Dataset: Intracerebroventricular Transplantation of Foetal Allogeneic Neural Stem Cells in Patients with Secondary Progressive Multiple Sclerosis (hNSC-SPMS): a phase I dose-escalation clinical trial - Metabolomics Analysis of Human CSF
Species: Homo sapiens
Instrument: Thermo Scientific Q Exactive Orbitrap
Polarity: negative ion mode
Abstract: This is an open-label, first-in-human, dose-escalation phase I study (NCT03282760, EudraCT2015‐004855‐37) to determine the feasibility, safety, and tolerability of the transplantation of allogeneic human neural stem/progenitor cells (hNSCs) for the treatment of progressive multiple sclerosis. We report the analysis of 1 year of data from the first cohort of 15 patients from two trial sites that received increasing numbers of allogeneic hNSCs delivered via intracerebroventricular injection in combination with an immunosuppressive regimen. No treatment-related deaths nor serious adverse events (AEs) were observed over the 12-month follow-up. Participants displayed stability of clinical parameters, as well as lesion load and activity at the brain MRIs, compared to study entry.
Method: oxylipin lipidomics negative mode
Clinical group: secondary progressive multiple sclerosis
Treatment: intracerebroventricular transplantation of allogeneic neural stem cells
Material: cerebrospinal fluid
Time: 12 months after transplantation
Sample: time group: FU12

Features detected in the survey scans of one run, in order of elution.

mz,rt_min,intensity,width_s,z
580.000,4.03,2.9e4,3,-
187.941,4.03,2.5e4,26,-
133.068,4.04,1.4e5,2,1
413.003,4.04,1.3e5,3,-
240.064,4.04,1.3e5,6,-
451.023,4.04,1.3e5,2,-
279.197,4.04,1.2e5,2,-
435.296,4.04,9.3e4,2,-
416.002,4.04,9.0e4,3,-
382.054,4.04,7.4e4,2,-
333.139,4.04,7.1e4,3,-
403.110,4.04,7.0e4,2,-
151.050,4.04,6.3e4,28,-
166.086,4.04,5.3e4,30,-
343.053,4.04,5.3e4,2,-
151.078,4.04,3.8e4,2,-
420.997,4.04,3.6e4,2,-
124.039,4.04,3.3e4,8,-
389.255,4.04,3.1e4,9,-
241.119,4.04,2.6e4,5,-
107.024,4.04,2.6e4,37,-
452.970,4.04,2.4e4,2,-
202.108,4.04,2.3e4,4,-
168.066,4.04,2.2e4,12,-
458.001,4.04,1.4e5,4,1
287.222,4.04,5.9e4,2,-
427.032,4.04,3.6e4,2,-
185.042,4.04,3.1e4,4,-
433.012,4.04,3.1e4,4,-
179.082,4.04,2.8e4,2,-
174.001,4.04,2.6e4,9,-
111.055,4.04,2.2e4,27,-
312.506,4.05,1.4e5,3,-
296.518,4.05,7.5e4,3,-
415.003,4.05,3.3e4,4,-
239.446,4.05,2.9e4,2,-
215.053,4.05,2.4e4,8,-
223.376,4.05,5.0e4,6,-
176.082,4.05,2.8e4,17,-
283.138,4.05,2.6e4,2,-
222.679,4.06,4.2e4,5,-
571.112,4.06,3.0e4,16,-
133.040,4.06,2.9e4,21,-
259.119,4.06,2.7e4,3,-
238.672,4.06,2.3e4,4,-
495.049,4.06,2.7e5,2,1
449.043,4.06,1.6e5,2,1
485.020,4.06,5.0e4,2,1
541.037,4.06,2.9e4,2,-
385.081,4.07,3.1e4,2,-
249.153,4.07,2.5e4,2,-
195.113,4.07,2.3e4,8,-
181.097,4.08,3.1e4,20,-
215.165,4.10,1.0e5,4,1
277.181,4.10,8.1e4,2,-
209.012,4.10,7.0e4,4,-
315.181,4.10,6.0e4,2,-
371.244,4.10,5.4e4,2,-
239.165,4.10,3.4e4,3,-
291.016,4.10,2.3e4,3,-
301.023,4.11,3.1e5,3,-
425.054,4.11,1.4e5,3,1
569.171,4.11,9.7e4,2,1
367.014,4.11,4.6e4,4,-
302.022,4.11,3.4e4,4,-
431.033,4.11,2.5e5,4,1
419.051,4.11,1.5e5,2,1
374.045,4.11,1.3e5,3,-
375.042,4.11,8.9e4,2,1
315.022,4.11,7.9e4,4,-
309.207,4.11,3.9e4,2,-
302.005,4.11,2.9e4,3,-
464.237,4.11,2.4e4,20,-
285.207,4.12,1.9e5,2,1
747.376,4.12,9.3e4,4,1
247.170,4.12,6.6e4,2,-
329.074,4.12,4.9e4,3,-
307.189,4.12,3.5e4,3,-
434.991,4.13,2.7e4,4,-
391.286,4.13,5.7e4,2,1
343.170,4.13,5.3e4,2,-
525.041,4.13,4.9e4,2,1
229.180,4.13,3.9e4,6,-
204.940,4.13,2.7e4,20,-
431.317,4.14,3.9e4,3,1
116.920,4.14,3.3e4,10,-
317.107,4.14,2.7e4,5,-
477.323,4.14,2.6e4,3,-
475.307,4.15,1.8e5,2,1
497.289,4.15,1.0e5,2,1
393.151,4.15,6.5e4,2,-
465.278,4.15,3.7e4,3,-
315.135,4.15,3.5e4,2,-
387.134,4.15,3.1e4,2,-
405.107,4.15,2.7e4,2,-
307.159,4.15,1.0e5,3,1
277.145,4.15,8.0e4,3,-
575.070,4.16,2.4e4,7,-
387.239,4.17,7.4e4,2,-
499.072,4.17,3.5e4,2,-
